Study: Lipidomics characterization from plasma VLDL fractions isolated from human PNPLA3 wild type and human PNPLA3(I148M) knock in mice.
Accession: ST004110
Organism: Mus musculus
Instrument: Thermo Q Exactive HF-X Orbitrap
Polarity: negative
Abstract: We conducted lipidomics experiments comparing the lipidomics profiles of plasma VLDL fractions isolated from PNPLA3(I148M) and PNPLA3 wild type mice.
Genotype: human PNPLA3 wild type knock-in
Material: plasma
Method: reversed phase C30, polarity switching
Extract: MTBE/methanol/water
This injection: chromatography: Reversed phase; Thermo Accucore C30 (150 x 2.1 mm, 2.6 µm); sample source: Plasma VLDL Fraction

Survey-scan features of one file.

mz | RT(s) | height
301.5260 | 1137 | 7.0e4
349.8750 | 1137 | 6.5e4
362.9415 | 1138 | 1.1e5
386.1301 | 1138 | 7.9e4
793.6292 | 1138 | 7.8e4
250.1602 | 1138 | 7.8e4
414.1250 | 1138 | 7.1e4
497.4397 | 1138 | 6.0e4
640.5962 | 1139 | 9.4e4
292.0904 | 1139 | 9.0e4
579.5730 | 1139 | 9.0e4
467.9487 | 1139 | 7.8e4
471.4047 | 1139 | 7.2e4
458.8948 | 1139 | 5.3e4
840.9465 | 1140 | 9.7e4
236.1057 | 1140 | 7.2e4
427.1569 | 1140 | 6.0e4
229.1081 | 1140 | 5.8e4
610.8438 | 1141 | 6.8e4
457.3890 | 1141 | 6.6e4
285.9094 | 1141 | 6.3e4
224.9660 | 1142 | 1.3e5
345.9829 | 1142 | 6.9e4
212.9880 | 1142 | 5.4e4
249.0097 | 1143 | 1.2e5
238.0079 | 1143 | 1.1e5
640.8103 | 1143 | 6.1e4
285.9676 | 1144 | 8.5e4
762.6260 | 1145 | 2.0e5
228.9053 | 1145 | 8.7e4
371.1690 | 1145 | 7.2e4
342.0538 | 1145 | 6.5e4
743.5955 | 1147 | 9.1e4
250.9644 | 1147 | 9.2e4
557.5047 | 1147 | 5.4e4
375.1643 | 1148 | 1.0e5
553.5015 | 1148 | 8.8e4
331.1128 | 1148 | 6.8e4
293.1029 | 1148 | 6.0e4
224.9692 | 1149 | 1.4e5
596.5716 | 1149 | 1.0e5
455.4111 | 1149 | 9.9e4
457.1677 | 1149 | 7.6e4
429.1353 | 1149 | 6.6e4
235.9192 | 1149 | 5.8e4
568.5403 | 1150 | 1.1e5
758.9439 | 1150 | 7.6e4
247.7946 | 1151 | 8.2e4
208.0494 | 1151 | 7.5e4
552.5450 | 1153 | 9.5e4
317.9656 | 1153 | 8.9e4
471.4047 | 1153 | 5.8e4
248.8265 | 1154 | 8.3e4
439.8891 | 1154 | 8.1e4
346.9974 | 1154 | 7.0e4
482.4669 | 1154 | 6.4e4
246.9776 | 1154 | 6.7e4
510.8820 | 1155 | 6.0e4
285.9093 | 1156 | 8.5e4
484.9551 | 1156 | 8.3e4
736.5862 | 1156 | 8.1e4
248.8299 | 1157 | 9.9e4
471.9434 | 1157 | 8.9e4
550.9450 | 1157 | 8.6e4
262.9897 | 1158 | 8.5e4
624.8601 | 1158 | 6.9e4
230.0415 | 1159 | 1.1e5
414.1248 | 1159 | 1.1e5
651.6308 | 1159 | 1.0e5
554.8741 | 1159 | 9.6e4
238.9320 | 1159 | 8.3e4
259.9359 | 1159 | 7.7e4
224.9663 | 1160 | 1.6e5
241.0948 | 1160 | 9.2e4
266.9104 | 1160 | 7.8e4
231.0484 | 1161 | 8.1e4
249.0233 | 1162 | 1.4e5
249.2141 | 1162 | 9.8e4
411.3851 | 1162 | 8.7e4
372.1270 | 1162 | 8.3e4
248.7298 | 1162 | 1.4e5
793.6302 | 1162 | 7.6e4
367.9073 | 1162 | 6.6e4
235.9193 | 1162 | 5.9e4
300.9764 | 1162 | 5.6e4
557.5031 | 1163 | 6.6e4
514.9224 | 1164 | 7.9e4
582.8822 | 1164 | 6.9e4
313.0467 | 1165 | 1.2e5
232.9318 | 1165 | 1.2e5
357.1531 | 1165 | 1.2e5
278.1110 | 1165 | 1.1e5
640.8107 | 1165 | 8.6e4
427.1566 | 1165 | 8.3e4
624.8593 | 1165 | 7.1e4
264.0952 | 1165 | 6.2e4
625.5776 | 1166 | 1.0e5
840.9462 | 1166 | 8.2e4
656.8230 | 1166 | 7.8e4
652.8290 | 1166 | 7.0e4
